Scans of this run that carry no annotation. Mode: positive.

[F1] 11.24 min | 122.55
0-10% | 79.0000 / 90.0000 / 104.0833 / 110.0833
10-50% | 80.8675 / 91.0407 / 94.0232 / 104.8740
50-100% | 67.9192 / 94.9199 / 101.9203

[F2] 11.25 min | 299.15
0-10% | 111.0006 / 129.0415 / 146.9675 / 150.8766 / 179.1478 / 203.2362 / 233.0548 / 233.7327 / 256.1743 / 270.0731 / 271.0181 / 282.1590 / 287.2490 / 293.8002
10-50% | 134.9646 / 164.8806 / 195.0619 / 226.9848 / 244.8401 / 253.1995
50-100% | 263.0007 / 281.0912

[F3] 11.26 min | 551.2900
10-50% | 223.0793 / 243.2009 / 291.9283 / 312.8229 / 347.0080 / 351.1163 / 360.6792 / 367.3317 / 389.1267 / 399.1642 / 404.0740 / 445.1317 / 473.0570 / 475.2609 / 506.9001 / 514.3999 / 515.2604 / 516.0453 / 518.9784 / 522.4189 / 533.0081
50-100% | 533.9547

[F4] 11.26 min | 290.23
0-10% | 124.0199 / 161.8588 / 164.1033 / 176.1209 / 180.9768 / 184.1100 / 207.9780 / 220.1047 / 239.9044 / 243.0595 / 244.1284 / 249.0549 / 253.7378 / 269.0514 / 273.1530
10-50% | 137.0014 / 138.0379 / 182.1550 / 271.1011 / 272.1012
50-100% | 226.9267 / 246.1671

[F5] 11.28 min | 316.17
0-10% | 170.1602 / 173.2009 / 207.0781 / 235.9267 / 243.1441 / 254.0666 / 255.9800 / 257.9757 / 262.0782 / 269.2319 / 277.9561 / 286.2607 / 307.3265
10-50% | 263.2118 / 270.1547 / 275.2024 / 280.2771 / 281.0915 / 297.8202
50-100% | 299.0509

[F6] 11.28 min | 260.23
0-10% | 137.0661 / 162.0650 / 173.9305 / 178.1235 / 187.0599 / 193.0099 / 200.1519 / 218.0135 / 223.9172 / 228.1435 / 236.8079 / 239.2971 / 240.0957
10-50% | 218.8997 / 242.0049 / 242.9965
50-100% | 215.1888

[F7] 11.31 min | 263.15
0-10% | 146.9167 / 220.9798
10-50% | 187.0340 / 216.9476
50-100% | 244.9791

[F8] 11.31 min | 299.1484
0-10% | 128.8538 / 130.0348 / 147.0284 / 148.0858 / 174.1193 / 199.9097 / 203.9662 / 227.2023 / 243.0217 / 246.9732 / 265.0519 / 277.0323 / 291.1808
10-50% | 135.0374 / 136.1099 / 254.0818 / 259.0500 / 264.1099 / 282.1196 / 282.9627
50-100% | 164.8963 / 165.9844

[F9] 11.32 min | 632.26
10-50% | 184.9191 / 333.9913 / 338.1214 / 348.0285 / 361.0294 / 383.4491 / 447.5278 / 479.0844 / 491.2299 / 500.3699 / 501.1102 / 512.0052 / 533.1096 / 586.1674 / 593.9085 / 597.3159 / 614.8441 / 623.5208
50-100% | 376.1702 / 385.2454 / 573.3463 / 614.2307

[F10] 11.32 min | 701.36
0-10% | 347.2500 / 657.2500
10-50% | 452.9190 / 454.0736 / 456.2925 / 520.0443 / 523.3070 / 528.6170 / 558.9808 / 601.1956 / 617.0453 / 641.2999 / 646.9566 / 658.7644 / 673.0722 / 683.1948 / 692.9819
50-100% | 471.2701 / 661.9686

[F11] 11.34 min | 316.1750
0-10% | 183.0561 / 217.0322 / 232.8452 / 253.7240 / 257.1555 / 267.2459 / 271.2111 / 272.0573 / 274.0828 / 293.9133 / 298.2909 / 307.7014
10-50% | 299.1485
50-100% | 300.0055

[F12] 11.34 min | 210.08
0-10% | 100.1256 / 128.0411 / 169.0781 / 192.1962 / 193.0265 / 194.0328 / 197.7915
50-100% | 127.0044

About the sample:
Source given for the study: sea water
MS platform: TSQ Vantage (Thermo Scientific)
Setting: coastal bay, surface water
Material: surface seawater
Method: reverse phase LC, TSQ Vantage SRM, ESI
Project: MetaboLights MTBLS293 - GNPS Metabolites from surface seawater collected in Narragansett Bay
Tags: sea water
